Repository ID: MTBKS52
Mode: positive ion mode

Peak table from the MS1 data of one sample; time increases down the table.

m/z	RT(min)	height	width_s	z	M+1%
108.962	12.50	7.1e0	4	-	-
130.011	12.50	5.1e0	5	-	-
512.415	12.52	1.2e1	5	-	-
158.002	12.52	1.1e1	5	-	-
101.073	12.53	9.0e0	10	-	-
112.519	12.54	2.3e1	31	-	-
126.970	12.54	8.1e0	3	-	-
128.952	12.55	1.8e1	5	-	-
112.960	12.55	1.0e1	4	-	-
101.012	12.55	6.1e0	5	-	-
110.522	12.55	6.1e0	5	-	-
102.507	12.55	3.0e0	6	-	-
166.981	12.55	3.0e0	5	-	-
140.995	12.56	2.5e1	11	-	-
113.016	12.56	2.5e1	9	-	-
145.957	12.56	1.8e1	7	-	-
137.969	12.57	1.8e1	5	-	-
102.134	12.57	5.1e0	5	-	-
101.508	12.58	1.1e1	5	-	-
100.959	12.58	6.3e0	5	-	-
130.967	12.59	1.4e1	9	-	-
473.349	12.60	1.6e1	8	-	-
159.975	12.60	6.1e0	5	-	-
149.029	12.61	2.0e1	5	-	-
100.012	12.61	1.2e1	5	-	-
169.979	12.62	9.1e0	4	-	-
293.881	12.62	3.0e0	5	-	-
171.993	12.63	6.6e0	4	-	-
199.992	12.63	3.0e0	4	-	-
102.088	12.64	4.1e0	3	-	-
146.975	12.66	6.1e0	3	-	-
126.980	12.66	3.0e0	5	-	-
270.905	12.66	3.0e0	3	-	-
243.893	12.67	2.3e1	6	-	-
165.990	12.67	1.5e1	6	-	-
408.857	12.67	3.0e0	5	-	-
337.275	12.68	3.0e1	2	-	-
512.439	12.68	1.5e1	5	-	-
130.972	12.68	1.1e1	5	-	-
169.985	12.68	7.2e0	5	-	-
241.892	12.69	2.6e1	7	-	-
495.396	12.69	8.1e0	3	-	-
102.124	12.70	8.1e0	3	-	-
108.963	12.70	6.1e0	3	-	-
171.151	12.70	3.0e0	5	-	-
140.962	12.71	1.3e1	5	-	-
117.960	12.71	1.3e1	9	-	-
153.975	12.71	1.2e1	3	-	-
101.964	12.71	6.1e0	6	-	-
142.994	12.72	9.8e0	3	-	-
339.278	12.72	3.0e0	6	-	-
113.017	12.73	2.3e1	16	-	-
188.971	12.73	7.1e0	5	-	-
452.374	12.74	5.7e0	4	-	-
236.933	12.74	5.1e0	5	-	-
111.428	12.74	2.0e0	3	-	-
112.515	12.75	1.9e1	5	-	-
125.967	12.75	1.2e1	3	-	-
256.916	12.75	8.1e0	4	-	-
110.521	12.75	6.1e0	11	-	-
145.959	12.76	2.0e1	6	-	-
144.982	12.77	9.3e0	6	-	-
101.505	12.77	6.1e0	7	-	-
140.998	12.78	2.6e1	5	-	-
509.290	12.78	1.5e1	3	-	-
149.028	12.78	1.2e1	7	-	-
147.001	12.78	4.1e0	4	-	-
355.930	12.78	3.0e0	5	-	-
215.893	12.79	4.1e0	3	-	-
109.517	12.79	4.1e0	3	-	-
338.280	12.79	1.0e1	3	-	-
534.503	12.79	2.0e0	6	-	-
101.510	12.80	7.8e0	4	-	-
108.966	12.80	5.1e0	3	-	-
241.888	12.82	2.9e1	9	-	-
101.072	12.82	1.5e1	4	-	-
407.336	12.82	8.1e0	12	-	-
284.906	12.82	8.1e0	4	-	-
469.173	12.82	2.0e0	3	-	-
385.299	12.83	1.9e1	4	-	-
130.968	12.83	1.2e1	12	-	-
113.967	12.84	3.3e1	30	-	-
117.966	12.85	9.1e0	8	-	-
498.432	12.85	2.0e0	6	-	-
130.008	12.85	7.1e0	12	-	-
526.426	12.85	3.0e0	4	-	-
182.971	12.86	2.9e1	6	-	-
137.964	12.86	1.1e1	5	-	-
394.358	12.87	1.1e1	4	-	-
286.908	12.87	1.0e1	6	-	-
545.393	12.87	3.0e0	3	-	-
140.998	12.88	2.5e1	5	-	-
140.956	12.88	1.1e1	5	-	-
101.969	12.89	8.3e0	7	-	-
223.992	12.90	2.5e1	9	-	-
165.988	12.90	1.9e1	8	-	-
113.018	12.91	2.2e1	9	-	-
112.701	12.91	5.1e0	5	-	-
115.967	12.92	3.4e1	50	-	-
112.519	12.92	3.0e1	7	-	-
